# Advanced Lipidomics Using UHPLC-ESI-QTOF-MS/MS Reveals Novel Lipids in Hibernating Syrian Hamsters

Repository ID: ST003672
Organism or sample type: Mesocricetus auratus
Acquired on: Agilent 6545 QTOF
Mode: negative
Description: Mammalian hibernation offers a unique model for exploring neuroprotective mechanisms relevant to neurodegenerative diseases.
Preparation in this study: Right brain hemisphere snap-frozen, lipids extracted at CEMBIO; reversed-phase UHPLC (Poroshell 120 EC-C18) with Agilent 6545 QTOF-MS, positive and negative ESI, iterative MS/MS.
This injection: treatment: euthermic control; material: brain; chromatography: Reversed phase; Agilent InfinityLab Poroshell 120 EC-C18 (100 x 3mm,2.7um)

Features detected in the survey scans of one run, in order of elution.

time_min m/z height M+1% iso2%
9.55 186.112 7.5e2 - -
9.56 761.530 1.7e3 - -
9.56 1550.115 1.6e3 - -
9.56 1552.121 8.5e2 57 -
9.56 471.383 7.3e2 - -
9.57 888.519 1.4e3 66 -
9.57 411.276 9.0e2 - -
9.57 469.301 2.8e3 - -
9.57 808.320 7.6e2 - -
9.58 875.524 2.4e3 - -
9.58 285.181 2.3e3 - -
9.58 584.293 1.3e3 - -
9.59 399.269 2.2e3 - -
9.59 961.608 1.4e3 45 -
9.59 970.530 1.0e3 - -
9.59 1200.551 8.1e2 - -
9.60 277.183 5.2e3 25 -
9.60 1036.547 4.6e3 56 26
9.60 912.533 1.2e3 - -
9.60 930.501 7.2e2 - -
9.61 305.214 3.4e3 - -
9.61 780.575 2.5e3 51 50
9.61 848.497 1.5e3 55 41
9.61 897.538 1.3e3 - -
9.61 508.356 9.4e2 - -
9.61 981.542 8.5e2 - -
9.62 744.598 5.4e3 46 -
9.62 898.536 3.8e3 46 -
9.62 807.594 3.2e3 63 -
9.62 1582.083 2.3e3 81 52
9.62 319.230 1.9e3 - -
9.62 1604.066 1.7e3 100 59
9.62 408.283 1.5e3 - -
9.62 876.531 1.3e3 37 -
9.62 910.493 8.1e2 47 -
9.62 1576.130 7.4e2 - -
9.62 562.311 7.3e2 - -
9.62 1118.550 1.8e3 57 -
9.62 804.619 1.8e3 44 -
9.62 644.315 1.4e3 39 -
